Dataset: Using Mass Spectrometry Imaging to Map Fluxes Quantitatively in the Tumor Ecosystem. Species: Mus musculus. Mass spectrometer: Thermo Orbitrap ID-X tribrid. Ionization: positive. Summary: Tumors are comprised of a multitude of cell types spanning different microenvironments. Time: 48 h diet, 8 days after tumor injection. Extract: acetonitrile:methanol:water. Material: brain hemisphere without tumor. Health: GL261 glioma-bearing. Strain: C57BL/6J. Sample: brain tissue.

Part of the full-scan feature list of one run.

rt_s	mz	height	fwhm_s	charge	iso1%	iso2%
359	102.055	5.5e5	9	1	3	-
359	74.060	3.9e5	9	-	-	-
359	162.112	1.9e5	13	-	-	-
359	212.092	1.6e5	11	-	-	-
359	74.059	9.5e4	7	-	-	-
361	126.022	1.3e7	12	1	3	6
361	212.095	1.3e6	11	1	6	3
361	559.158	2.1e5	7	1	25	-
361	426.048	1.3e5	9	1	17	-
361	564.175	1.0e5	9	-	-	-
361	102.054	9.9e4	7	-	-	-
363	348.070	6.9e6	10	1	14	8
363	353.087	2.9e6	10	1	30	20
363	258.105	8.3e5	9	1	15	9
363	352.084	7.7e5	9	-	-	-
363	351.080	6.6e5	10	-	-	-
363	108.011	4.1e5	12	-	-	-
363	356.097	3.0e5	10	1	39	10
363	136.062	2.3e5	10	1	11	-
364	126.022	1.7e7	7	1	2	4
364	126.021	2.8e6	12	1	13	28
364	251.037	1.9e6	10	1	4	8
364	501.066	7.9e5	9	1	9	16
364	626.081	4.1e5	9	1	16	19
364	376.051	3.4e5	10	-	-	-
364	258.102	2.2e5	9	-	-	-
364	598.100	1.8e5	7	1	16	-
364	723.115	1.5e5	9	1	22	-
364	127.021	1.1e5	10	-	-	-
364	751.096	9.2e4	9	-	-	-
366	258.110	2.3e7	9	1	14	6
366	261.120	1.4e7	9	1	5	1
366	104.107	1.5e6	7	1	5	-
366	104.106	2.7e5	7	-	-	-
366	114.066	2.1e5	7	-	-	-
366	184.073	1.2e5	9	-	-	-
368	132.076	7.4e7	5	1	6	-
368	261.144	1.0e5	10	-	-	-
371	133.074	1.4e6	7	1	6	-
371	389.180	2.9e5	8	1	21	-
371	392.190	1.9e5	10	-	-	-
371	132.086	1.8e5	12	-	-	-
371	132.087	1.4e5	10	-	-	-
373	132.074	3.5e6	7	-	-	-
373	132.072	8.5e5	7	-	-	-
373	519.231	2.0e5	7	-	-	-
375	132.077	1.4e8	12	1	1	1
375	90.055	6.9e6	12	1	3	1
375	263.146	2.0e6	10	1	11	-
375	90.054	1.5e6	12	-	-	-
375	133.074	1.4e6	7	1	6	-
375	114.066	1.3e6	14	1	5	-
375	525.285	3.4e5	7	-	-	-
375	173.479	2.6e5	14	-	-	-
375	115.050	1.1e5	14	-	-	-
376	132.075	2.3e7	8	1	5	6
376	313.108	1.8e6	10	1	36	24
376	312.105	1.2e6	10	-	-	-
376	308.091	9.1e5	12	1	28	-
376	311.101	8.8e5	10	-	-	-
376	310.098	5.6e5	10	-	-	-
376	150.066	3.5e5	8	-	-	-
376	173.477	3.5e5	22	-	-	-
376	133.072	2.0e5	8	-	-	-
376	102.128	1.7e5	12	-	-	-
378	153.077	2.1e6	8	-	-	-
378	152.073	1.4e6	8	-	-	-
378	151.070	1.1e6	7	1	19	-
378	134.063	2.8e5	8	-	-	-
378	106.068	1.6e5	7	-	-	-
380	664.117	4.3e5	10	1	30	25
380	669.134	3.7e5	10	1	33	27
380	105.065	1.7e5	7	-	-	-
380	148.060	1.5e5	10	-	-	-
380	104.062	1.4e5	7	-	-	-
380	674.150	9.8e4	10	-	-	-
381	152.074	3.2e6	7	-	-	-
381	134.062	9.2e5	9	-	-	-
381	114.065	2.2e5	12	-	-	-
381	672.143	8.7e4	8	1	61	-
383	153.077	4.4e6	7	-	-	-
383	151.071	2.7e6	7	-	-	-
383	87.055	6.0e5	10	-	-	-
383	132.056	4.6e5	14	-	-	-
383	149.064	3.6e5	7	-	-	-
383	106.068	3.3e5	9	-	-	-
383	282.120	1.4e5	10	-	-	-
383	129.066	9.5e4	7	-	-	-
385	134.063	3.5e6	5	-	-	-
385	150.087	3.1e6	5	-	-	-
385	135.066	1.0e6	12	-	-	-
385	133.058	4.8e5	7	-	-	-
385	151.069	3.3e5	7	-	-	-
385	255.145	1.0e5	9	-	-	-
387	135.067	6.3e6	9	-	-	-
387	133.060	4.7e6	7	-	-	-
387	149.083	2.9e6	7	-	-	-
387	135.065	1.2e6	7	-	-	-
387	152.091	1.1e6	7	1	3	3
387	87.054	1.0e6	7	-	-	-
387	133.059	7.7e5	17	-	-	-
387	151.088	7.6e5	7	-	-	-
387	150.085	7.2e5	5	-	-	-
387	149.081	4.6e5	7	-	-	-
387	88.057	4.3e5	10	-	-	-
387	153.075	3.8e5	5	-	-	-
387	132.055	3.8e5	7	-	-	-
387	126.022	3.4e5	7	-	-	-
387	87.054	2.8e5	7	-	-	-
387	86.050	1.9e5	15	-	-	-
387	147.075	1.2e5	14	-	-	-
388	88.058	1.5e6	12	-	-	-
388	148.078	1.6e5	10	-	-	-
388	130.049	1.3e5	14	-	-	-
388	79.042	9.1e4	17	-	-	-
390	152.093	8.8e6	9	1	0	-
390	132.057	3.2e6	9	-	-	-
390	88.058	1.9e6	10	-	-	-
390	108.084	1.8e6	7	1	1	-
390	148.080	1.3e6	9	-	-	-
390	131.053	1.2e6	9	-	-	-
390	86.051	1.1e6	7	-	-	-
390	91.057	1.0e6	7	-	-	-
390	130.050	9.9e5	9	1	16	-
390	106.077	8.5e5	8	1	9	13
390	92.037	4.3e5	12	-	-	-
390	85.048	3.2e5	12	-	-	-
390	138.058	2.1e5	5	-	-	-
390	105.084	2.0e5	7	-	-	-
390	84.044	2.0e5	9	-	-	-
390	104.081	1.1e5	8	-	-	-
390	137.054	1.1e5	8	-	-	-
390	103.078	1.0e5	9	-	-	-
390	81.045	8.4e4	15	-	-	-
392	184.073	8.2e6	7	1	5	1
392	91.057	2.1e6	7	-	-	-
392	88.066	6.9e5	7	-	-	-
392	88.066	1.5e5	7	-	-	-
392	88.047	1.4e5	7	-	-	-
392	71.040	8.4e4	8	-	-	-
393	106.077	3.3e6	5	1	2	3
393	90.073	2.9e6	5	-	-	-
393	89.070	1.9e6	5	1	3	-
393	184.071	1.1e6	8	1	6	6
393	88.047	6.2e5	5	-	-	-
393	138.058	4.5e5	13	-	-	-
393	89.069	3.9e5	7	1	13	-
393	73.047	3.9e5	7	-	-	-
393	134.045	9.8e4	13	-	-	-
393	181.072	8.4e4	10	-	-	-
395	91.057	5.0e6	8	1	0	-
395	89.051	2.3e6	7	-	-	-
395	90.073	9.5e5	8	-	-	-
395	106.076	9.2e5	5	-	-	-
395	89.050	6.2e5	12	-	-	-
395	105.073	3.5e5	5	-	-	-
395	137.055	3.0e5	10	-	-	-
395	367.139	2.5e5	12	1	11	-
395	87.063	1.5e5	13	-	-	-
395	180.069	9.1e4	8	-	-	-
397	108.084	9.4e6	8	1	0	-
397	90.073	4.0e6	8	-	-	-
397	105.074	1.6e6	7	-	-	-
397	89.050	5.1e5	10	-	-	-
397	71.040	2.0e5	10	-	-	-
397	104.070	9.7e4	8	-	-	-
398	108.084	8.9e6	16	-	-	-
398	107.081	5.8e6	13	-	-	-
398	90.054	3.5e6	10	-	-	-
398	105.074	1.5e6	10	-	-	-
398	88.047	9.4e5	8	-	-	-
398	73.047	5.9e5	8	-	-	-
398	104.071	5.5e5	12	-	-	-
398	72.044	3.0e5	12	-	-	-
398	87.044	2.9e5	12	-	-	-
398	86.060	1.9e5	10	-	-	-
398	176.103	1.8e5	10	1	9	-
398	136.052	1.8e5	12	-	-	-
398	206.055	9.3e4	17	-	-	-
400	107.081	6.0e6	14	-	-	-
400	89.051	2.2e6	8	-	-	-
400	72.063	1.1e5	12	-	-	-
400	91.029	9.1e4	17	-	-	-
402	90.054	2.8e6	7	-	-	-
402	89.070	2.0e6	8	-	-	-
402	92.037	4.8e5	21	1	4	-
403	132.076	1.7e6	9	1	8	-
403	91.057	6.0e5	7	-	-	-
403	132.075	4.2e5	9	-	-	-
403	105.073	1.5e5	7	-	-	-
405	132.077	3.5e6	14	1	4	-
405	89.051	8.2e5	7	-	-	-
405	106.050	2.3e5	18	-	-	-
407	98.984	1.2e5	13	-	-	-
409	184.073	6.2e6	9	-	-	-
409	212.095	8.8e5	16	1	7	3
409	216.063	4.8e5	11	1	9	5
409	106.050	4.3e5	9	1	4	17
409	262.051	3.5e5	18	1	6	3
409	109.060	2.3e5	11	-	-	-
409	219.073	1.9e5	11	-	-	-
409	107.053	1.2e5	9	-	-	-
409	198.053	1.0e5	11	1	6	-
410	118.061	2.4e5	9	-	-	-
410	258.110	1.3e5	22	1	12	-
412	212.092	1.3e5	13	-	-	-
414	227.114	7.3e5	9	1	17	19
414	230.124	2.4e5	9	1	6	-
414	489.115	2.2e5	11	1	15	-
414	227.110	1.2e5	7	-	-	-
414	134.063	1.0e5	13	-	-	-
414	156.076	8.9e4	24	-	-	-
416	133.060	1.1e5	13	-	-	-
418	159.076	2.6e5	7	-	-	-
418	560.079	2.2e5	11	1	19	18
418	565.096	2.1e5	11	1	21	19
420	144.982	1.1e5	24	-	-	-
421	137.045	1.4e5	7	1	12	25
421	79.042	1.0e5	11	-	-	-
425	137.046	4.2e5	7	1	11	8
425	92.037	4.0e5	41	1	5	-
425	142.026	2.8e5	9	1	5	3
425	349.054	2.2e5	9	1	13	9
425	102.128	2.1e5	48	1	5	-
425	110.071	2.0e5	7	-	-	-
425	88.112	1.2e5	13	-	-	-
425	354.071	1.0e5	9	1	35	26
425	92.036	9.2e4	6	-	-	-
429	156.077	4.3e5	13	1	5	-
429	144.982	1.5e5	9	-	-	-
429	241.130	1.1e5	13	1	15	12
431	283.045	1.6e5	9	1	7	4
431	88.112	1.3e5	7	-	-	-
433	428.037	9.3e5	9	1	14	9
433	433.054	4.3e5	9	1	24	20
433	232.129	1.9e5	11	1	8	-
433	432.050	1.0e5	9	-	-	-
433	431.047	8.7e4	9	-	-	-
434	102.128	2.0e5	15	1	5	-
438	132.077	2.4e6	7	1	5	-
438	135.067	1.6e5	7	-	-	-
438	88.112	1.5e5	15	-	-	-
438	108.084	8.4e4	7	-	-	-
440	148.124	3.2e5	11	1	4	-
440	212.092	1.2e5	24	1	8	4
440	146.118	9.0e4	11	1	9	-
440	148.123	8.5e4	13	1	13	-
442	233.113	1.7e5	9	1	14	10
442	203.052	1.6e5	5	1	6	-
447	324.059	1.2e5	11	1	11	-
449	156.077	2.7e5	8	1	5	-
449	102.128	2.4e5	8	1	5	-
449	447.068	1.5e5	9	1	14	6
449	88.112	1.4e5	11	1	4	-
449	81.045	9.1e4	18	-	-	-
455	79.042	1.0e5	15	-	-	-
457	233.150	6.5e5	12	1	10	-
457	144.102	1.3e5	12	1	8	-
459	405.010	1.2e5	12	1	10	-
464	364.065	7.1e5	12	1	14	9
464	369.082	3.4e5	12	1	27	21
464	152.057	2.3e5	10	1	11	6
464	386.047	8.7e4	13	1	12	8
464	368.079	8.3e4	12	-	-	-
470	156.077	3.7e5	25	-	-	-
470	110.071	1.8e5	21	1	4	-
470	144.982	1.2e5	33	-	-	-
472	122.096	1.0e5	92	-	-	-
472	91.029	8.5e4	69	-	-	-
474	102.128	2.5e5	35	1	5	-
474	261.037	8.7e4	12	1	6	-
476	285.130	1.5e5	12	-	-	-
476	284.126	1.3e5	12	-	-	-
476	286.133	1.1e5	12	-	-	-
476	92.036	1.1e5	19	1	14	-
476	283.123	8.8e4	12	-	-	-
476	282.120	8.7e4	12	-	-	-
480	508.003	2.8e5	10	1	12	8
480	513.020	1.2e5	10	1	26	21
480	81.045	8.8e4	25	-	-	-
489	153.077	2.2e5	8	-	-	-
489	305.098	1.7e5	10	1	14	12
489	152.074	1.4e5	10	-	-	-
489	327.080	1.4e5	10	1	20	13
489	148.060	1.3e5	10	1	13	5
489	151.071	1.3e5	8	1	17	25
489	314.128	1.1e5	10	-	-	-
489	336.110	1.0e5	10	-	-	-
489	313.125	1.0e5	10	-	-	-
489	310.115	9.9e4	10	-	-	-
489	332.097	9.4e4	10	-	-	-
489	315.131	8.8e4	10	-	-	-
489	335.107	8.6e4	10	-	-	-
499	198.953	1.1e5	9	-	-	-
501	176.971	2.8e6	15	1	1	1
501	352.935	1.0e6	42	1	3	3
501	176.969	4.9e5	13	1	5	6
501	193.998	1.0e5	40	-	-	-
505	528.899	1.5e5	40	-	-	-
505	144.982	1.3e5	17	-	-	-
507	158.961	2.4e5	23	-	-	-
507	132.077	1.6e5	8	-	-	-
512	444.032	1.7e5	11	1	14	6
514	122.096	9.6e4	28	-	-	-
514	102.128	9.0e4	11	-	-	-
516	88.112	1.5e5	23	-	-	-
516	198.953	1.1e5	17	-	-	-
523	102.128	8.6e4	23	-	-	-
525	92.037	3.0e5	63	1	4	-
525	144.982	1.3e5	52	-	-	-
525	79.042	8.6e4	10	1	5	-
527	198.953	1.3e5	34	-	-	-
535	104.106	1.6e6	8	1	3	-
535	104.106	3.6e5	8	1	13	-
543	92.037	2.6e5	8	-	-	-
546	104.107	1.8e7	9	1	0	-
546	105.109	3.5e5	9	1	15	-
548	104.106	3.6e6	6	1	2	2
548	105.110	1.4e6	15	1	5	-
554	105.110	6.4e5	8	1	6	-
562	176.971	1.5e6	11	-	-	-
563	104.107	9.0e5	10	-	-	-
565	198.953	1.4e5	15	-	-	-
567	158.961	1.3e5	44	-	-	-
569	176.971	1.5e6	23	1	1	1
591	189.160	3.2e5	8	1	13	-
591	92.037	2.3e5	23	-	-	-
591	144.982	1.3e5	21	1	4	-
606	144.982	1.7e5	18	-	-	-
614	176.971	1.1e6	8	-	-	-
618	122.096	8.6e4	31	1	7	-
632	176.971	1.3e6	23	1	1	1
632	158.961	1.3e5	43	-	-	-
645	198.953	1.7e5	101	-	-	-
647	176.971	1.3e6	23	-	-	-
647	92.037	1.9e5	21	-	-	-
661	137.060	9.2e4	29	1	6	-
669	176.971	1.2e6	8	-	-	-
669	122.096	9.6e4	45	-	-	-
678	144.982	1.8e5	101	1	3	43
678	158.961	1.0e5	25	-	-	-
680	176.971	1.2e6	27	-	-	-
680	198.953	1.7e5	19	1	2	-
682	175.119	1.1e5	10	1	10	-
696	92.037	1.5e5	8	1	5	-
702	92.037	1.5e5	14	-	-	-
709	158.961	1.2e5	23	-	-	-
711	176.971	1.3e6	21	1	1	-
711	198.953	1.7e5	27	1	1	-
713	144.982	1.4e5	10	1	4	-
715	212.092	8.7e4	18	-	-	-
719	158.961	1.0e5	10	-	-	-
723	92.037	1.3e5	10	1	4	-
733	158.961	1.1e5	23	-	-	-
747	158.961	9.7e4	12	-	-	-
754	158.961	1.0e5	8	-	-	-
754	122.096	8.4e4	27	1	8	-
760	144.982	2.1e5	66	-	-	-
762	122.096	8.7e4	16	-	-	-
766	176.971	1.2e6	37	-	-	-
766	158.961	1.0e5	27	-	-	-
768	212.092	9.1e4	45	-	-	-
774	212.095	6.8e5	98	1	7	4
774	198.953	2.3e5	35	-	-	-
778	212.092	1.0e5	10	1	9	27
787	128.953	1.4e6	8	-	-	-
787	198.953	2.5e5	32	1	1	-
791	128.954	4.1e6	6	-	-	-
791	128.952	5.7e5	7	-	-	-
791	220.935	2.7e5	30	-	-	-
791	242.917	2.0e5	27	-	-	-
793	264.899	1.4e5	27	-	-	-
793	144.982	1.3e5	7	-	-	-
793	286.881	9.1e4	27	-	-	-
797	234.918	1.0e6	15	1	2	1
797	274.910	8.9e5	15	1	2	2
797	168.946	5.1e5	15	1	1	1
797	340.882	4.5e5	15	1	3	2
797	380.875	1.8e5	17	1	4	3
797	234.914	1.7e5	11	-	-	-
797	446.847	1.1e5	17	1	5	2
797	424.865	9.1e4	17	1	5	3
799	274.906	1.3e5	13	-	-	-
799	168.944	1.2e5	21	-	-	-
801	128.952	9.2e5	6	1	4	3
802	144.927	2.2e5	8	1	2	4
804	290.884	1.0e5	10	-	-	-
806	144.928	5.3e5	8	1	1	6
806	250.892	1.3e5	10	-	-	-
808	144.982	1.7e5	15	-	-	-
808	266.866	8.7e4	8	-	-	-
810	176.874	8.3e4	10	-	-	-
812	160.901	6.8e5	10	1	1	15
812	176.875	6.2e5	6	-	-	-
812	160.899	8.8e4	20	1	7	15
814	94.930	3.0e5	14	-	-	-
814	144.982	1.5e5	52	-	-	-
814	298.813	8.5e4	12	1	4	28
816	176.971	5.4e5	14	-	-	-
818	176.875	1.0e6	16	1	1	22
